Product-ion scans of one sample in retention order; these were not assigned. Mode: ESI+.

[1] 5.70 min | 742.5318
742.5357:100 501.3370:3 500.3344:5 499.3305:15 387.2485:4 386.2472:12 373.2346:3 372.2315:14 371.3141:4 357.2971:5 260.1495:2 259.1476:11 245.1862:6 245.1332:2 231.1532:9 224.1644:5 210.1488:10 201.1236:2 173.1297:2 156.1019:3 101.1144:4 100.1108:57

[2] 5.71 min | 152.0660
152.0666:25 149.0221:13 141.0212:15 137.0466:18 131.0752:11 131.0497:20 129.0465:10 128.0614:18 127.9552:11 127.0555:13 126.9692:12 126.0468:9 121.0379:16 121.0267:11 117.9154:11 113.0679:12 111.0543:17 107.0721:11 105.0674:9 105.0433:17 103.0519:100 101.0340:14

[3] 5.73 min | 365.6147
363.7972:8 363.2960:36 362.7946:63 357.2974:4 355.2793:9 354.2761:35 244.2132:9 241.1911:11 228.1801:2 227.1767:17 213.1963:5 200.1839:3 199.1806:23 157.1050:3 156.1015:32 131.1285:2 129.1093:2 128.1062:28 114.0910:3 101.1142:7 100.1109:100

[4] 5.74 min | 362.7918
362.7943:11 355.2797:3 354.2768:16 244.2132:8 241.1910:9 227.1779:9 213.1960:4 199.1804:14 157.1049:3 156.1014:32 142.0858:2 131.1284:2 129.1095:3 128.1062:42 114.0912:4 101.1142:6 100.1108:100

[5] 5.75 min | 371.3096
357.2969:9 259.1474:5 244.2132:3 231.1526:7 172.1155:3 156.1016:8 142.0857:6 129.1025:6 128.1062:23 114.0905:12 104.0519:2 101.1139:7 100.1108:100

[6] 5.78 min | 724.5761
724.5788:100 555.4304:1 554.9316:2 498.4102:2 482.3788:4 481.3748:16 371.3132:6 368.2908:2 355.2780:5 354.2755:27 244.2123:1 241.1911:2 227.1752:7 225.1681:2 224.1644:11 213.1969:1 210.1491:2 199.1804:5 156.1014:5 128.1064:3 101.1137:3 100.1109:44

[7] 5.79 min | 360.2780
357.2971:5 355.2796:3 354.2764:13 244.2131:7 241.1911:9 227.1779:7 213.1961:5 199.1804:11 157.1050:2 156.1015:26 142.0858:4 129.1095:3 128.1062:34 114.0908:6 101.1142:6 100.1108:100

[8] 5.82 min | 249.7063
235.1443:9 179.0825:3 155.0814:24 138.0733:7 137.0702:100 132.0441:4 129.1012:12 115.0865:2 99.0784:3 95.0837:2

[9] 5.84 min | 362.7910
362.7943:7 358.2999:2 357.2974:13 354.2764:8 244.2132:5 241.1912:6 227.1786:4 213.1963:4 199.1805:7 156.1015:14 142.0857:4 128.1063:18 114.0906:5 101.1141:6 100.1109:100

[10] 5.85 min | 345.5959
343.2816:44 341.7704:6 341.2620:9 340.2608:24 329.2905:5 326.2420:9 295.2271:6 294.8935:6 257.1987:6 241.1907:14 227.1757:19 224.1647:6 202.1910:16 199.1808:24 185.1647:13 156.1010:28 142.0855:35 129.1016:18 128.1063:16 114.0905:26 101.1147:8 100.1108:100

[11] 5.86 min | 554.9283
554.9312:100 552.2925:1 551.2886:1 547.9244:1 546.9224:1 546.4230:2 545.9256:2 513.3854:1 490.8830:1 441.8339:1 386.2950:1 385.7938:1 385.2923:4 370.2901:1 312.2897:3 283.1112:1 266.0840:1 257.1970:3 129.1015:6

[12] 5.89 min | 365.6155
363.2956:4 362.7939:6 359.9485:2 357.2970:2 355.2787:5 354.2758:21 244.2131:6 241.1911:6 227.1769:8 213.1960:5 200.1838:3 199.1803:20 156.1014:15 128.1062:13 101.1141:6 100.1108:100

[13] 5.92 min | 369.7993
369.8021:6 368.2907:7 244.2133:3 241.1911:7 213.1961:6 156.1014:13 128.1062:17 101.1141:7 100.1109:100

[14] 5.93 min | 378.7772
378.7802:12 372.3157:5 371.3127:23 259.1474:9 244.2130:3 231.1524:9 156.1014:12 128.1062:14 118.0676:2 101.1140:6 100.1108:100

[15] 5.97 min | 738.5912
738.5939:100 498.4116:3 496.3933:4 495.3902:15 372.3154:1 371.3127:6 369.2941:6 368.2908:27 255.2065:1 244.2132:2 242.1940:1 241.1911:10 225.1680:2 224.1645:13 213.1962:6 156.1013:4 128.1062:3 101.1142:4 100.1108:60

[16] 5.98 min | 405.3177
405.3202:5 372.3169:5 371.3131:27 370.8046:4 370.3033:22 369.8019:56 369.2951:2 368.2913:12 354.2776:3 340.2599:3 244.2126:3 241.1911:10 227.1771:4 213.1962:8 199.1808:4 156.1014:12 142.0851:3 129.1039:2 128.1060:13 114.0906:3 101.1141:6 100.1108:100

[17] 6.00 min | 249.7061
247.1432:4 202.0857:7 190.0862:2 175.0939:12 174.0917:100 159.0668:6 151.0388:3 147.1001:5 147.0630:4 146.0961:53 146.0595:64 137.0713:2 131.0731:4 129.1019:7 125.0980:2 118.0649:5 117.0694:2 109.0993:4 101.1119:3 100.1106:29 97.1001:3 96.0883:2

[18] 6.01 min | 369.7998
369.8023:7 368.2909:8 244.2132:3 241.1911:7 213.1961:6 156.1014:13 128.1062:16 101.1141:6 100.1109:100

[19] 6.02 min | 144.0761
144.0800:77 142.0644:16 141.0571:2 129.0550:3 128.0497:9 127.0534:10 126.0451:3 118.0619:7 117.0567:70 116.0588:17 115.0534:100 105.0434:3 104.0478:2 103.0530:7 102.0451:3

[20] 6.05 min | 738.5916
738.5940:100 498.4117:4 496.3937:5 495.3899:16 372.3170:2 371.3130:10 370.3028:6 369.8021:12 369.2939:6 368.2907:27 244.2131:1 242.1935:2 241.1909:10 225.1680:2 224.1648:13 213.1960:6 177.1128:2 156.1011:5 133.0854:6 128.1062:5 101.1142:5 100.1109:63

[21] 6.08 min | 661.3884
661.3914:28 545.3146:7 544.3123:25 516.3179:7 446.2480:5 445.2450:20 417.2486:14 414.2808:8 413.2761:36 346.1776:18 297.1993:5 296.1973:23 249.1232:23 221.1287:38 217.1543:18 198.1302:7 197.1287:57 171.1485:5 170.1361:9 169.1337:100 129.1018:9 120.0794:11

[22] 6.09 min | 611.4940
552.6169:25 491.8396:33 450.9766:17 443.8139:18 435.8371:20 435.3360:42 434.8324:66 415.3040:22 405.2981:21 404.9672:25 385.2900:18 257.1982:29 257.1582:18 190.0840:17 185.1290:30 156.1015:22 145.0487:20 144.0801:80 133.0861:31 129.1017:100 104.0511:26 100.1107:37

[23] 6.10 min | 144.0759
144.0796:99 142.0644:17 129.0553:4 128.0493:9 127.0535:16 118.0627:7 117.0667:46 117.0572:58 116.0594:15 115.0532:100 105.0433:2 103.0531:10 101.0367:2

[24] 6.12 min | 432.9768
432.9802:5 430.2900:7 427.3106:12 426.9763:15 425.8272:6 424.2975:6 421.3070:25 420.9725:35 415.9716:8 415.3033:74 414.9691:100 409.2991:12 408.9658:14 405.2998:26 404.9656:38 379.2964:6 378.9622:10 374.2891:7 370.2891:6 279.1700:9 269.1855:5 129.1015:8

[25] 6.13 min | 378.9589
378.9618:100 377.2806:2 376.7795:6 373.9581:1 373.2912:11 372.9586:14 371.3127:1 368.2690:1 367.2834:2 364.9468:2 358.9435:1 354.2706:1 338.3058:2 295.2264:2 294.8926:5 289.2172:1 257.1974:4 156.1016:1 129.1015:13 109.1002:2 100.1108:6 95.0841:2

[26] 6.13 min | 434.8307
434.8334:36 430.2987:9 424.2985:13 421.3058:19 420.9723:19 415.9716:8 415.3033:91 414.9688:100 409.2986:20 408.9657:18 405.2996:41 404.9656:40 379.2963:9 378.9610:11 374.9599:8 374.2892:7 279.1701:14 257.1967:7 129.1015:33 128.1061:8 118.0675:8 100.1110:7

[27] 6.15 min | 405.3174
405.3197:29 385.7935:8 385.2926:19 379.2972:38 378.9622:47 371.3124:9 357.2971:18 354.2753:17 343.2816:12 341.2624:11 340.2591:78 292.2367:10 241.1905:12 227.1759:53 199.1805:52 156.1015:38 142.0857:60 129.1014:23 128.1063:31 114.0905:52 101.1136:8 100.1107:100

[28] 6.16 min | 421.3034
421.3066:31 382.2697:9 372.2318:16 363.2780:11 362.7766:23 357.2969:16 344.2845:9 343.2816:50 340.2605:8 269.1862:7 259.1472:12 245.1321:8 241.1910:12 231.1520:13 230.1979:9 227.1755:9 156.1016:15 142.0857:29 128.1062:40 118.0676:16 114.0905:22 100.1108:100

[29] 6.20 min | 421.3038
421.3063:43 382.2698:14 372.2316:21 363.2775:16 362.7757:40 358.2161:19 357.2971:13 344.2839:14 343.2814:70 340.2603:12 269.1861:11 245.1316:21 241.1908:18 231.1523:12 230.1976:10 217.1369:17 156.1014:28 142.0855:38 128.1061:55 118.0676:12 114.0903:26 100.1108:100

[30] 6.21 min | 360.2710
360.2748:30 358.3002:5 357.2974:12 355.2784:10 354.2748:47 345.1847:5 250.2107:4 244.2136:9 241.1916:6 233.1317:11 227.1761:21 213.1960:5 200.1832:7 199.1804:41 156.1014:37 142.0857:11 129.1016:14 128.1061:26 114.0904:11 101.1145:7 100.1108:100 95.0844:4

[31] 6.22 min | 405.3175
405.3200:38 385.2918:20 379.2962:51 378.9620:74 371.3126:13 357.2974:11 354.2751:21 343.2814:29 341.2632:20 340.2593:100 292.2363:15 269.1865:10 241.1901:12 227.1755:64 199.1803:58 156.1014:52 150.0909:11 142.0857:82 129.1021:25 128.1064:42 114.0904:70 100.1108:89

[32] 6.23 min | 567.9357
567.9387:100 566.3874:2 559.9281:1 559.4296:2 558.9338:2 513.3870:1 503.8921:1 386.2958:1 385.7934:2 385.2921:6 379.2956:4 378.9619:6 376.7816:1 374.2902:1 338.3058:2 257.1972:3 221.1385:1 177.1120:5 134.0891:1 133.0852:14 131.0701:1 129.1013:8

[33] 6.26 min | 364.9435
364.9461:4 363.2959:3 362.7946:6 357.2971:4 355.2773:5 354.2755:21 347.1956:2 244.2129:7 241.1912:9 233.1311:3 227.1766:10 218.1174:5 213.1965:6 200.1838:3 199.1807:22 156.1012:26 142.0859:3 129.1025:6 128.1063:21 114.0912:4 101.1137:5 100.1109:100

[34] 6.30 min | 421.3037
421.3069:40 372.2317:13 362.7759:7 358.2165:32 357.2974:20 343.2814:14 269.1866:6 259.1473:8 245.1320:29 241.1910:9 231.1526:8 227.1753:8 217.1367:26 156.1017:28 149.0224:9 142.0857:38 129.1018:13 128.1061:29 118.0676:16 114.0903:30 101.1138:8 100.1108:100

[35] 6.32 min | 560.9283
560.9304:100 558.3737:4 552.9258:2 552.4227:2 551.9275:3 428.8307:1 421.3053:2 385.2922:3 379.2944:2 378.9597:3 378.7829:3 378.2845:5 374.2926:3 338.3071:3 281.1168:2 258.2007:1 257.1983:4 243.1809:2 177.1108:3 133.0854:10 129.1019:10 115.0854:2

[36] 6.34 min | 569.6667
569.6711:3 567.9392:100 459.2797:2 428.3224:4 412.3287:3 385.2913:2 379.2950:4 378.9632:4 374.2899:3 283.1742:3 239.1495:2 177.1123:8 133.0853:23 129.1012:3

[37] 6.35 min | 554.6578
444.3165:10 434.8341:12 428.8315:11 413.3319:12 412.8303:61 412.3296:91 379.2952:18 378.9624:23 378.2855:19 374.2911:12 371.2297:11 354.2760:13 340.2600:13 304.1526:15 221.1382:26 199.1247:13 177.1118:41 146.0283:17 133.0852:100 131.0689:10 102.0661:11 100.1111:12

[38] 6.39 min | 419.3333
419.3358:39 416.6566:4 372.3160:4 371.3127:17 368.2903:4 357.2971:5 354.2755:13 340.2602:5 244.2126:5 241.1911:10 227.1757:17 224.1646:5 213.1954:6 199.1806:17 156.1013:17 144.0647:6 142.0855:5 129.1019:8 128.1062:15 114.0903:5 101.1139:7 100.1108:100

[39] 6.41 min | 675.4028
675.4058:67 558.3299:24 544.3121:25 445.2467:18 431.2653:20 428.2947:19 427.2916:70 417.2500:16 346.1763:43 310.2118:34 296.1974:21 249.1236:67 231.1716:20 221.1295:87 217.1539:17 211.1440:60 197.1284:79 183.1490:96 177.1087:14 169.1334:100 133.0846:37 129.1012:22

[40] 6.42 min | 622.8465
622.8490:26 621.3358:14 621.0069:17 620.6719:28 619.9374:13 613.3438:9 601.3647:13 600.3588:23 561.4336:9 445.8190:14 445.3204:30 444.8203:42 329.1814:27 327.2017:11 305.1576:10 304.1547:11 272.1305:9 258.1446:17 188.1037:9 187.1072:47 177.1124:40 133.0853:100

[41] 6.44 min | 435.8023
427.8064:6 419.3029:7 418.8024:7 394.7924:8 383.2731:7 382.2703:24 377.2935:20 376.7916:44 372.3154:19 371.3127:94 340.2593:13 311.1965:5 255.1709:11 244.2138:11 227.1757:23 185.1649:7 156.1013:22 129.1019:11 128.1062:19 114.0904:34 101.1138:7 100.1109:100

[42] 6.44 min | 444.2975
444.3031:22 435.8155:15 427.7803:12 386.2703:19 385.7693:29 375.2554:11 372.2306:20 371.3123:22 364.7653:13 357.2973:37 259.1477:21 257.1982:11 246.1351:11 213.1592:10 156.1007:27 142.0860:15 129.1016:38 128.1063:40 118.0674:16 114.0899:17 104.0515:17 100.1111:100

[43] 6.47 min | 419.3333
419.3366:16 416.9902:3 413.2963:3 371.3124:14 368.2914:6 357.2974:7 355.2801:4 354.2755:20 244.2132:3 241.1913:10 227.1760:16 213.1959:8 199.1805:23 157.1053:3 156.1013:30 149.0227:4 142.0858:4 129.1030:6 128.1063:30 114.0908:4 101.1139:7 100.1109:100

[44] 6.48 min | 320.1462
208.0969:4 191.0713:2 190.0863:4 173.0596:10 155.0605:3 149.0592:7 148.0752:8 146.0673:3 145.0646:26 133.0628:4 132.0515:10 131.0485:100 129.1018:16 129.0694:10 117.0696:5 107.0479:15 102.0545:3 100.1111:2 95.0840:3

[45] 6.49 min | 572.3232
572.3277:78 570.4311:14 569.9290:20 569.4331:60 568.9298:61 568.4417:28 567.9362:20 527.9565:21 516.8675:19 428.2503:40 330.1848:22 329.1832:97 321.1531:19 320.1491:100 288.1394:53 217.1372:15 187.1085:75 133.0853:31 131.0486:21 129.1012:56 104.0519:34 100.1099:21

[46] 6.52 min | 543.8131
543.8135:16 541.2990:21 540.9649:24 540.8897:13 540.6281:22 540.4170:19 535.2990:12 329.1819:19 321.1539:22 320.1494:100 254.1442:12 251.1220:16 232.1289:20 210.1158:22 188.1040:33 177.1130:17 166.0902:34 144.0769:33 133.0859:47 131.0493:23 129.1014:29 100.1105:18

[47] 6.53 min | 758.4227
758.4257:40 591.9236:14 590.9348:12 589.9357:10 575.9367:11 560.9316:14 516.8666:13 436.3434:16 435.8409:30 365.2089:11 321.1525:11 320.1486:49 265.1616:10 243.1490:13 221.1388:22 199.1251:23 177.1123:49 155.0986:19 146.0945:10 133.0851:100 131.0705:14 124.0792:14

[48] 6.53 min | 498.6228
496.9897:18 496.0052:22 494.6627:24 475.3526:22 471.3036:19 436.3419:39 435.8421:52 402.9721:17 362.7898:23 354.2778:20 321.1537:18 320.1492:100 302.1369:19 232.1297:18 155.0978:18 146.0928:22 133.0851:54 131.0483:20 129.1018:20 124.0785:19 102.0666:25 100.1105:20

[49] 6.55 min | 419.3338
419.3366:19 371.3129:4 368.2907:4 357.2974:8 355.2784:8 354.2753:35 306.2529:4 241.1908:12 228.1786:2 227.1759:14 213.1958:6 199.1805:16 157.1044:2 156.1016:26 149.0228:3 142.0855:8 129.1025:6 128.1064:21 114.0904:5 101.1144:7 100.1109:100

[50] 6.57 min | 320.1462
257.1971:8 173.0588:11 157.0644:7 155.0601:4 149.0584:5 148.0751:8 145.0644:23 144.0798:4 133.0645:10 132.0517:9 131.0486:100 130.0864:4 129.1015:47 129.0690:40 128.0610:4 115.0541:6 107.0486:8 104.0517:4 102.0902:4 101.1064:5 100.1116:6 95.0850:9

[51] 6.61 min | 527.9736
526.4010:25 525.3232:31 435.8396:31 434.3177:29 371.3128:46 363.2922:30 362.7975:43 354.2772:44 321.1791:31 320.1497:64 304.1546:68 265.1642:26 232.1294:100 221.1381:43 177.1134:74 166.0908:41 155.0982:30 133.0853:89 124.0780:26 104.0518:24 102.0661:31 100.1111:33

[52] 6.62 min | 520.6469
517.8439:46 495.8521:49 441.8352:33 435.8419:35 428.8369:41 427.3084:28 426.9772:39 426.3086:31 425.2985:26 376.7935:41 354.2759:58 321.1794:34 320.1487:52 304.1539:59 243.1506:26 221.1382:54 177.1117:73 155.0996:37 133.0858:100 129.1020:29 124.0797:66 102.0669:54

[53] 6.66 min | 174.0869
160.0713:4 159.0679:39 158.0601:4 145.0471:10 144.0437:100 143.0722:2 131.0703:9 130.0644:52 117.0543:2 116.0486:22 115.0531:3 103.0529:3

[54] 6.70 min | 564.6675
562.4388:9 561.9396:15 560.9208:9 426.3447:11 385.2929:10 379.9683:13 331.1996:9 309.1904:9 265.1649:18 243.1519:18 232.1285:22 221.1387:44 199.1258:21 190.1204:9 177.1124:57 168.1073:14 155.0984:46 146.0928:18 134.0887:8 133.0854:100 124.0798:33 102.0667:31

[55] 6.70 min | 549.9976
547.4210:19 546.4193:31 457.7737:15 442.2675:16 412.3080:17 379.9657:25 330.1871:24 329.1822:100 304.1553:22 258.1456:14 243.1519:16 231.1165:24 221.1380:27 203.1215:29 199.1268:18 187.1077:54 177.1123:30 155.0997:19 146.0933:31 133.0851:65 124.0798:35 102.0664:24

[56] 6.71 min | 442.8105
439.3069:10 430.3171:9 424.9801:10 424.3098:19 385.2928:14 383.7979:15 380.3026:9 379.9673:19 371.3126:29 368.2903:11 241.1908:16 213.1952:10 177.1124:28 156.1018:27 155.0982:30 146.0935:20 133.0850:82 129.1019:46 128.1063:41 124.0798:44 102.0663:67 100.1109:100

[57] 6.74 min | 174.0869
174.0909:8 160.0715:6 159.0677:38 158.0606:3 145.0470:11 144.0438:100 143.0725:2 131.0710:8 130.0645:45 117.0556:3 116.0488:19 115.0533:3

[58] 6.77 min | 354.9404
343.2794:15 342.2479:33 341.9131:64 338.3040:10 336.2448:30 335.9100:100 329.9058:24 326.2395:10 325.9073:65 320.7146:15 320.2146:48 311.2098:13 305.2078:14 227.1765:13 199.1810:21 147.1129:17 142.0859:11 130.1051:9 129.1015:67 102.0910:12 100.1109:54 95.0838:17

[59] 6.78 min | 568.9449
568.9465:100 560.4391:5 498.4102:4 444.3246:5 443.8207:17 426.3445:4 396.2869:5 385.2922:6 384.3018:11 383.7993:17 372.3184:3 371.3136:7 329.1829:6 258.1467:3 257.1972:5 221.1355:3 177.1121:5 133.0855:7 129.1020:15 124.0801:8 102.0666:5 100.1122:5

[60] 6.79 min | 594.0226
591.9351:42 591.4355:84 590.9348:100 590.4485:10 561.9371:17 467.3636:17 443.8212:14 383.8005:14 374.9651:13 354.2740:11 344.1479:11 340.2602:27 265.1642:12 243.1505:15 221.1398:22 199.1246:16 177.1137:39 155.0987:42 146.0940:11 133.0854:68 124.0797:17 102.0664:20

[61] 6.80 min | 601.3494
599.3563:29 597.9256:27 561.9434:39 467.3583:33 443.8194:40 383.8001:32 375.2955:36 374.9628:28 354.2758:32 340.2602:42 232.1292:52 221.1383:29 204.1388:23 177.1123:100 168.1077:34 166.0898:29 155.0988:23 146.0933:46 144.0762:28 133.0851:74 124.0798:44 102.0667:39

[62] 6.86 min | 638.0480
633.9478:10 449.3509:15 448.8485:30 442.2672:11 392.2531:13 388.3079:12 329.1800:17 265.1648:26 261.1608:10 243.1517:17 221.1383:50 210.1158:9 199.1258:40 187.1072:13 177.1127:88 168.1070:15 155.0984:42 146.0925:24 133.0857:100 124.0795:33 117.0904:10 102.0659:23

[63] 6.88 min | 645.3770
641.4540:24 599.3522:13 448.8505:21 424.3061:15 392.2565:17 388.3045:22 305.1580:17 304.1557:100 276.1566:12 243.1499:12 221.1392:39 210.1171:13 199.1243:17 188.1019:15 177.1119:36 168.1064:20 166.0896:27 155.0977:13 144.0769:14 133.0857:83 124.0793:23 102.0653:16

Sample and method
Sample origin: Photorhabdus or Xenorhabdus
Mass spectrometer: impact
Preparation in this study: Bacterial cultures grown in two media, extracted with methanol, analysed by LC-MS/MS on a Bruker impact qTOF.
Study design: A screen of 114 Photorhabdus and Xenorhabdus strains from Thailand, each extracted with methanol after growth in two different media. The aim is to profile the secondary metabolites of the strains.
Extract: methanol
Method: Bruker impact qTOF LC-MS/MS
Material: bacterial culture extract
Dataset: PhotoXeno Thai screen
Keywords: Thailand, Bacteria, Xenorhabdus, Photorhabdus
